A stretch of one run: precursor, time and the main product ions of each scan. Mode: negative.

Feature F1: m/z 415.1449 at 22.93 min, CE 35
369.1876 -> 999

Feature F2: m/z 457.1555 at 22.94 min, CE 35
255.2114 -> 84
267.3077 -> 138
277.1986 -> 169
295.0051 -> 395
333.1385 -> 118
354.0783 -> 299
367.3704 -> 214
368.9009 -> 419
393.1169 -> 215
395.2418 -> 191
411.2399 -> 999
412.0831 -> 146
427.1435 -> 92
439.2890 -> 795

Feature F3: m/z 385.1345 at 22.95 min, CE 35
339.3542 -> 139
340.2822 -> 999

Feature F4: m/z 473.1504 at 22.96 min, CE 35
132.9827 -> 194
261.0114 -> 130
309.1904 -> 119
325.1998 -> 109
341.2039 -> 479
355.2564 -> 175
363.0010 -> 96
383.6948 -> 202
389.3503 -> 420
401.3039 -> 192
409.1021 -> 129
427.2591 -> 999
453.3027 -> 205
455.0623 -> 469

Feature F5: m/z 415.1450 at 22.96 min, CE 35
369.1687 -> 999

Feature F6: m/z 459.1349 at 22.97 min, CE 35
217.0771 -> 178
237.1743 -> 340
266.8907 -> 322
288.9515 -> 339
325.0330 -> 208
337.3035 -> 313
341.2424 -> 275
369.3095 -> 131
375.1987 -> 155
385.1891 -> 382
413.1960 -> 999
422.9344 -> 397
424.1387 -> 122
441.0883 -> 461

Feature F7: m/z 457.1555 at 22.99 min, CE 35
275.1992 -> 111
301.1052 -> 116
321.2428 -> 133
329.0190 -> 207
339.1864 -> 441
341.1076 -> 254
359.1064 -> 196
369.0881 -> 182
384.8972 -> 163
411.1245 -> 999
411.8188 -> 152
413.0938 -> 117
438.1629 -> 227
438.9881 -> 232

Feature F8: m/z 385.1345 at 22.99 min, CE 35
339.1735 -> 110
340.2004 -> 999

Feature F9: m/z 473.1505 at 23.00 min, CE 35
219.2240 -> 95
341.0610 -> 114
355.1074 -> 185
356.6785 -> 132
375.0978 -> 125
383.2921 -> 241
388.0932 -> 170
389.1532 -> 568
424.9843 -> 184
425.7337 -> 148
427.1559 -> 999
440.9674 -> 128
453.1400 -> 518
455.2153 -> 351

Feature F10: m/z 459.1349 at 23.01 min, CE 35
281.0305 -> 261
286.8311 -> 133
297.0913 -> 319
330.9263 -> 143
339.1290 -> 128
369.2334 -> 367
375.1790 -> 255
385.1718 -> 204
399.1488 -> 206
412.0085 -> 209
413.3280 -> 999
431.8904 -> 173
441.1473 -> 343
442.0828 -> 142

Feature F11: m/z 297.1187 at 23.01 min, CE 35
251.1805 -> 999

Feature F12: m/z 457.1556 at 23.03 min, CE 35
143.1596 -> 68
295.0948 -> 441
301.0445 -> 127
323.1455 -> 212
339.2719 -> 260
347.8907 -> 102
357.1773 -> 160
389.3418 -> 366
393.2011 -> 59
396.0639 -> 186
399.1241 -> 140
411.2961 -> 999
428.9417 -> 301
439.2859 -> 353

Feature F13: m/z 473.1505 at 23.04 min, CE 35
179.1634 -> 46
209.0737 -> 52
339.1927 -> 44
340.1205 -> 63
340.9141 -> 44
343.0806 -> 40
351.0966 -> 138
355.1216 -> 400
369.4352 -> 73
389.2123 -> 999
401.2206 -> 115
427.1523 -> 548
429.2627 -> 96
455.4538 -> 417

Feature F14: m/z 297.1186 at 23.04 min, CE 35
251.1626 -> 999

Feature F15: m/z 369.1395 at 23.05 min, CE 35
112.9235 -> 50
142.9741 -> 48
160.9500 -> 336
207.0502 -> 999
323.1504 -> 42

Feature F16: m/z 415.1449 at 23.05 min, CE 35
369.3557 -> 214
370.2898 -> 999

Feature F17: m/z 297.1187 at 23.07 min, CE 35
251.0798 -> 999

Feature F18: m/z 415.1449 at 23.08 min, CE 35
370.1834 -> 999

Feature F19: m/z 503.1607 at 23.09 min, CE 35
160.9160 -> 245
323.2246 -> 124
341.3749 -> 128
370.3964 -> 58
371.0780 -> 85
385.0581 -> 264
399.1937 -> 69
404.8607 -> 66
407.3857 -> 97
431.3604 -> 114
457.1697 -> 999
459.5457 -> 208
467.2304 -> 353
484.9766 -> 502

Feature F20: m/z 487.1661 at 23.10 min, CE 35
172.1952 -> 161
339.0602 -> 105
348.2113 -> 119
358.1939 -> 114
362.0060 -> 311
382.0016 -> 804
384.2943 -> 126
390.0772 -> 256
392.2599 -> 243
396.1387 -> 157
404.1447 -> 234
416.1783 -> 329
442.0716 -> 999
444.1331 -> 126

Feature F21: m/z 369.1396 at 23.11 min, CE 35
112.9891 -> 67
158.9680 -> 46
161.0207 -> 301
207.0710 -> 999

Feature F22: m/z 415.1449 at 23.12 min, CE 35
369.3818 -> 217
370.2881 -> 999

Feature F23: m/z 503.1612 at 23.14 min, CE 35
160.9915 -> 503
221.1624 -> 267
311.0593 -> 430
337.2661 -> 769
355.2319 -> 293
356.8758 -> 324
369.1803 -> 538
383.8896 -> 321
411.1142 -> 707
442.0894 -> 533
457.0093 -> 480
457.6588 -> 483
467.1379 -> 259
485.4412 -> 999

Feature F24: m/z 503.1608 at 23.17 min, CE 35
161.1295 -> 164
233.7567 -> 152
234.9582 -> 105
339.1929 -> 190
369.0184 -> 165
372.7422 -> 170
397.3452 -> 634
415.0391 -> 178
429.8584 -> 165
439.4764 -> 259
457.0363 -> 999
459.3136 -> 284
482.9433 -> 135
485.2338 -> 836

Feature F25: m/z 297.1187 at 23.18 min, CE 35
252.1021 -> 999

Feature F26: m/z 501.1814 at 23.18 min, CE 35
160.8831 -> 163
233.1776 -> 85
278.7571 -> 63
287.1660 -> 87
339.1778 -> 174
367.0290 -> 93
369.3908 -> 176
383.2527 -> 636
419.1610 -> 91
437.2836 -> 84
441.2996 -> 107
455.1438 -> 999
465.3598 -> 92
482.2474 -> 78

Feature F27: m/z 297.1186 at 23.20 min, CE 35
252.1971 -> 999

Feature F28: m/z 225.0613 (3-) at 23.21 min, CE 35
139.0005 -> 112
179.0155 -> 999
207.0419 -> 61

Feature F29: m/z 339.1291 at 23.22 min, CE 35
161.0497 -> 91
207.0502 -> 999
208.0321 -> 650

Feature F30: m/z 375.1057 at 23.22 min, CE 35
339.2375 -> 999

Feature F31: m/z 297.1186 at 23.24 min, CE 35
251.2289 -> 97
252.1807 -> 999

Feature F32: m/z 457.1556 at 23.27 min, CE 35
193.9861 -> 187
236.8098 -> 290
279.1509 -> 207
281.1779 -> 183
288.0566 -> 999
324.1769 -> 214
349.7709 -> 182
370.3971 -> 321
390.7110 -> 171
412.3520 -> 492
414.1727 -> 312
422.1464 -> 698
428.0616 -> 341
440.8356 -> 176

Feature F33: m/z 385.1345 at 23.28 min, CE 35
339.1526 -> 999

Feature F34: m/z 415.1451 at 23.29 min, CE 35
369.2946 -> 999

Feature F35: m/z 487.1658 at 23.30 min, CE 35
147.0776 -> 448
169.0211 -> 172
209.0989 -> 251
339.3665 -> 639
342.1228 -> 422
388.8764 -> 999
393.1451 -> 682
401.2445 -> 494
439.9136 -> 185
441.0803 -> 654
449.2346 -> 170
451.3484 -> 403
467.4207 -> 485
469.0924 -> 665

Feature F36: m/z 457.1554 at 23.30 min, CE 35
205.0608 -> 137
288.0517 -> 999
325.7178 -> 96
337.2972 -> 158
342.7366 -> 149
364.9631 -> 239
371.2484 -> 180
384.8217 -> 122
390.3189 -> 90
411.6595 -> 879
414.1530 -> 478
421.9933 -> 232
440.2881 -> 165
441.2312 -> 152

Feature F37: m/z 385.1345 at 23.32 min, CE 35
339.1883 -> 999

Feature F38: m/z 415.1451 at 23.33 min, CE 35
369.2059 -> 999

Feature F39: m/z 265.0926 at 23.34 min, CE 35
86.9409 -> 148
88.9161 -> 935
100.9193 -> 780
103.0538 -> 70
113.0160 -> 685
118.9821 -> 999
125.0785 -> 161
130.9779 -> 293
143.0567 -> 769
148.9410 -> 141
160.8501 -> 251
179.0399 -> 337
218.9746 -> 83
247.0441 -> 106

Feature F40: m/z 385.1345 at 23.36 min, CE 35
339.1712 -> 999

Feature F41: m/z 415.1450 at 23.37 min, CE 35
339.3074 -> 61
369.1940 -> 999

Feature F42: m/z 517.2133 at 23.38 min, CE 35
174.8690 -> 169
240.9828 -> 235
257.0815 -> 131
265.0449 -> 449
275.2300 -> 706
281.2443 -> 249
303.0903 -> 171
307.1625 -> 820
333.2377 -> 999
341.1450 -> 902
451.1616 -> 366
471.0284 -> 222
473.1873 -> 143
480.9824 -> 194

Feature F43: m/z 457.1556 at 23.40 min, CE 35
191.0890 -> 134
324.9114 -> 91
338.8904 -> 293
341.1846 -> 102
350.9565 -> 111
368.9047 -> 255
373.2672 -> 152
393.1736 -> 87
395.2851 -> 175
411.2155 -> 999
412.6898 -> 90
421.0646 -> 133
428.0788 -> 115
439.3117 -> 392

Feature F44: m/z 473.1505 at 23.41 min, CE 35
132.8975 -> 318
302.9299 -> 226
311.1530 -> 177
339.2321 -> 480
340.2508 -> 609
341.0961 -> 765
344.8188 -> 238
383.2994 -> 689
389.0940 -> 443
401.3137 -> 255
414.2999 -> 219
426.8361 -> 990
427.4522 -> 999
455.1425 -> 753

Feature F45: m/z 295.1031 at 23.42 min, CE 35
119.0744 -> 44
161.1125 -> 55
173.0204 -> 123
178.9346 -> 999
181.1823 -> 139
224.8732 -> 478
233.0535 -> 50
249.0327 -> 180
251.1717 -> 148

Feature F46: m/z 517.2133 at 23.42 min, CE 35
177.1190 -> 682
191.0598 -> 497
274.8531 -> 226
307.2267 -> 391
325.1807 -> 253
337.1874 -> 335
341.2839 -> 999
357.2363 -> 304
398.9045 -> 992
415.0774 -> 513
428.8986 -> 350
441.2009 -> 207
454.9971 -> 551
499.0118 -> 564

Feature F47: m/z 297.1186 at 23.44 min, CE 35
251.1481 -> 999

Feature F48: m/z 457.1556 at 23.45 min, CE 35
251.0724 -> 135
267.0221 -> 110
295.0043 -> 114
323.2209 -> 282
333.2235 -> 94
341.1716 -> 120
367.3030 -> 96
373.0879 -> 164
411.2624 -> 999
413.1689 -> 133
429.2133 -> 118
438.8353 -> 186
439.5345 -> 115
447.6695 -> 324

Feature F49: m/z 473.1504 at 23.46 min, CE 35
201.1500 -> 121
319.1302 -> 106
337.3347 -> 99
341.0581 -> 527
382.8878 -> 233
384.9301 -> 97
388.1040 -> 125
389.3045 -> 305
404.3455 -> 112
409.2218 -> 197
427.0847 -> 999
428.9289 -> 137
453.1019 -> 144
455.1526 -> 155

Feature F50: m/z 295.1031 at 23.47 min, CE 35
88.9177 -> 47
118.9891 -> 89
130.9472 -> 57
143.1171 -> 49
172.9689 -> 94
175.0793 -> 49
179.0058 -> 999
181.0608 -> 93
209.1096 -> 58
224.9339 -> 586
236.8781 -> 85
249.1473 -> 222
251.0902 -> 270

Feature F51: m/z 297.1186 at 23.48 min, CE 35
251.0932 -> 999

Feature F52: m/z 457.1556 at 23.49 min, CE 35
147.0106 -> 87
218.0301 -> 253
221.2767 -> 114
253.0638 -> 217
309.2560 -> 100
325.3032 -> 378
351.2346 -> 179
369.1346 -> 335
371.0889 -> 112
409.1369 -> 129
410.8362 -> 999
413.1012 -> 356
414.0710 -> 92
439.1438 -> 449

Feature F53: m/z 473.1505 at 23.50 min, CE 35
295.0894 -> 67
303.7281 -> 59
319.0895 -> 46
325.1833 -> 83
339.1411 -> 65
340.2953 -> 74
341.2174 -> 259
381.3156 -> 50
389.2939 -> 85
409.2003 -> 198
425.7725 -> 52
427.2806 -> 999
437.0664 -> 126
455.2949 -> 196

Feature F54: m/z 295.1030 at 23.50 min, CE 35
100.9079 -> 107
113.0135 -> 60
118.9344 -> 131
130.8730 -> 76
133.0749 -> 85
153.1526 -> 42
172.9759 -> 338
178.9887 -> 999
180.9739 -> 216
224.9055 -> 839
236.9699 -> 50
249.0779 -> 403
251.1589 -> 359
277.0156 -> 87

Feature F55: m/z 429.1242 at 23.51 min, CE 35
383.2535 -> 999

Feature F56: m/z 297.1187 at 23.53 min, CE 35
251.1587 -> 999

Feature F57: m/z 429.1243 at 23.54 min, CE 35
383.1541 -> 999

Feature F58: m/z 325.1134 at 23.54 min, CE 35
124.9476 -> 73
161.0219 -> 43
163.0482 -> 150
181.0230 -> 999
223.0573 -> 193
280.9761 -> 60

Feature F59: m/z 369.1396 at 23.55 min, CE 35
112.8952 -> 68
142.9773 -> 42
160.9189 -> 292
207.0369 -> 999
323.0408 -> 60

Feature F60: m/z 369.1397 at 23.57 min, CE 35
112.9961 -> 73
159.0355 -> 42
160.9927 -> 323
207.0494 -> 999
323.1037 -> 43

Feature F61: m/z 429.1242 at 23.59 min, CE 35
339.1544 -> 59
383.1966 -> 999

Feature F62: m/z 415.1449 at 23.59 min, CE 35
369.2179 -> 86
370.2255 -> 999
372.0140 -> 42

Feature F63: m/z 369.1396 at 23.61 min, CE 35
112.9078 -> 83
158.9983 -> 42
160.9227 -> 318
207.0155 -> 999

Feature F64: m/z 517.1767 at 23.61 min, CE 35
327.2583 -> 108
341.0872 -> 118
343.2006 -> 266
361.2311 -> 76
369.4121 -> 386
379.1620 -> 127
385.3611 -> 156
429.3118 -> 261
455.1482 -> 159
473.3345 -> 688
475.0913 -> 113
484.8766 -> 346
497.4941 -> 305
499.1493 -> 999

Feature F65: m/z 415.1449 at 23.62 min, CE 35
370.2771 -> 999

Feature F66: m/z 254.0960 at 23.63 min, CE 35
118.0104 -> 158
166.0433 -> 96
207.9126 -> 999
210.0220 -> 565
236.0587 -> 491

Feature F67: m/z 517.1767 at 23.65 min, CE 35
160.9062 -> 223
264.9523 -> 483
315.2408 -> 116
319.0662 -> 197
355.1085 -> 121
369.1853 -> 647
422.0732 -> 312
429.2555 -> 694
431.3316 -> 100
471.0583 -> 222
472.8367 -> 363
481.2798 -> 186
499.2783 -> 999

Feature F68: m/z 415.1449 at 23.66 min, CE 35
369.6502 -> 185
370.3242 -> 999
372.0747 -> 80

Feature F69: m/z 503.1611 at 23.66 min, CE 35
154.8486 -> 347
206.9663 -> 61
333.2243 -> 101
340.1990 -> 453
341.2044 -> 92
347.3138 -> 109
369.3218 -> 399
371.3751 -> 217
384.2521 -> 412
402.9392 -> 76
441.2975 -> 189
457.0632 -> 444
459.1388 -> 415
485.2057 -> 999

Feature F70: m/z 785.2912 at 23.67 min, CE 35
289.2573 -> 319
479.2698 -> 315
652.9564 -> 221
665.1242 -> 137
707.4550 -> 137
725.3229 -> 999
766.2461 -> 678
767.4836 -> 277

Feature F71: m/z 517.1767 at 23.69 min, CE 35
174.9282 -> 85
249.2191 -> 68
321.9882 -> 114
328.0308 -> 45
331.3807 -> 63
355.3665 -> 127
369.3087 -> 398
399.3881 -> 107
401.2627 -> 117
428.7642 -> 124
473.3682 -> 206
499.2462 -> 999

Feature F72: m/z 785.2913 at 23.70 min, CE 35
401.0766 -> 421
415.2637 -> 999
653.3412 -> 564
687.4703 -> 256
692.7232 -> 233
739.2326 -> 522
741.4446 -> 628
764.5071 -> 747
767.1865 -> 389

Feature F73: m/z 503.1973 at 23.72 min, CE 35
172.9467 -> 211
179.1855 -> 340
221.2318 -> 157
307.1521 -> 325
340.9500 -> 565
369.3458 -> 310
370.3762 -> 261
397.1127 -> 171
405.0359 -> 762
413.0934 -> 268
426.4216 -> 176
441.3280 -> 162
483.5535 -> 172
485.4050 -> 999

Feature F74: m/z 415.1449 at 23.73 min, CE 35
369.1969 -> 999

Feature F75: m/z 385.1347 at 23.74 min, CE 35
339.1545 -> 999

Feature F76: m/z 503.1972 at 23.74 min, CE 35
161.1887 -> 147
278.9005 -> 145
290.7898 -> 291
339.3003 -> 197
341.3036 -> 179
383.3830 -> 215
384.0826 -> 194
385.3493 -> 147
403.0648 -> 108
442.2299 -> 203
457.0118 -> 185
483.2043 -> 393
485.1887 -> 999
494.3079 -> 468

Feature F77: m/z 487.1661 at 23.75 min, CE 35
224.9401 -> 198
244.9782 -> 298
275.0615 -> 473
291.9130 -> 428
319.3570 -> 236
354.2492 -> 392
368.0246 -> 296
371.3043 -> 404
392.0649 -> 283
441.3400 -> 693
443.2990 -> 519
444.1282 -> 276
469.0081 -> 999
470.4374 -> 397

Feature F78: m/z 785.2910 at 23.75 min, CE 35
437.3096 -> 351
650.5054 -> 153
667.6400 -> 282
687.4910 -> 239
698.1530 -> 141
720.5453 -> 465
736.5433 -> 652
739.5010 -> 418
754.9619 -> 311
765.3965 -> 999

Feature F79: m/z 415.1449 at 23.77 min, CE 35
369.2097 -> 999

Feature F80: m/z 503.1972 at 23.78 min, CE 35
322.9520 -> 171
340.0853 -> 233
353.9600 -> 132
357.1491 -> 146
382.9526 -> 152
384.2256 -> 212
386.0308 -> 125
387.3944 -> 141
397.1900 -> 212
457.0189 -> 229
458.1781 -> 144
459.1623 -> 149
483.1369 -> 136
485.0993 -> 999

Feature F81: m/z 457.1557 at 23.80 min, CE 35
149.0688 -> 57
236.8729 -> 108
251.3022 -> 56
275.1753 -> 48
277.2610 -> 74
319.0973 -> 53
341.2017 -> 47
343.2525 -> 124
369.2020 -> 999
375.4535 -> 50
413.2444 -> 975
415.1862 -> 252
425.5016 -> 54
441.2906 -> 289

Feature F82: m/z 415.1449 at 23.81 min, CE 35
369.1543 -> 999

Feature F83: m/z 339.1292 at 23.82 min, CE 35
161.0464 -> 92
207.0549 -> 999
293.1888 -> 49

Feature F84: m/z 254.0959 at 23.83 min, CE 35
155.0280 -> 111
182.0228 -> 86
194.1423 -> 118
207.0557 -> 580
208.0605 -> 999
210.0277 -> 317
234.2236 -> 619
235.7792 -> 105

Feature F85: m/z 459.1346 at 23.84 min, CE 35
237.1223 -> 131
303.3522 -> 71
326.1596 -> 81
337.1144 -> 56
341.1559 -> 131
343.2861 -> 104
361.2605 -> 90
369.1135 -> 390
379.4540 -> 96
412.7253 -> 171
413.3639 -> 999
425.4318 -> 78
429.7538 -> 55
440.9609 -> 286

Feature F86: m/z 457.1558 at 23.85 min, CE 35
147.0264 -> 76
154.9293 -> 74
237.2672 -> 111
267.2588 -> 125
306.9596 -> 82
339.0065 -> 84
341.1894 -> 999
343.3507 -> 214
369.3418 -> 389
393.3777 -> 138
411.1549 -> 664
414.0231 -> 222
421.9459 -> 102
439.2684 -> 185

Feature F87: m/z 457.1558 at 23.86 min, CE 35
237.1783 -> 90
287.0677 -> 53
311.1380 -> 85
314.9553 -> 64
325.1227 -> 64
341.1378 -> 151
343.1534 -> 109
369.2563 -> 76
370.9583 -> 73
413.2742 -> 999
415.0742 -> 104
423.2579 -> 129
440.2852 -> 71
441.3912 -> 146

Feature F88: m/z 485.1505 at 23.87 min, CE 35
305.3195 -> 82
351.0802 -> 60
365.1080 -> 73
369.3053 -> 999
439.2402 -> 349
441.1022 -> 45
467.3991 -> 55

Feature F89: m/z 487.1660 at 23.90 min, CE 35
146.9085 -> 463
299.1320 -> 251
321.0349 -> 257
328.8716 -> 187
330.3127 -> 338
343.1521 -> 213
353.0866 -> 405
369.2641 -> 505
370.3211 -> 999
389.0121 -> 249
427.2427 -> 331
441.1106 -> 244
443.0454 -> 955
469.2018 -> 824

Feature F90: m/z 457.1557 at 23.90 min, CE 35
306.2563 -> 61
323.0046 -> 42
335.1818 -> 64
341.1270 -> 999
369.3252 -> 155
385.1316 -> 72
401.4404 -> 43
411.3043 -> 146
413.4006 -> 99
414.0174 -> 119
421.4011 -> 53
439.0841 -> 75

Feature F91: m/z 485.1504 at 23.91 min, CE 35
303.0420 -> 54
369.1552 -> 999
397.3883 -> 78
439.1628 -> 138
467.2980 -> 113

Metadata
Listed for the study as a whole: Petroselinum crispum, blank sample
MS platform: LTQ-FT (Thermo Fisher Scientific)
Run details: tissue: shoot; treatment: cultivation shelf grown, 15N labeled; organism: Petroselinum crispum; cultivar: Paramount
Title: LC-MS analysis of parsley
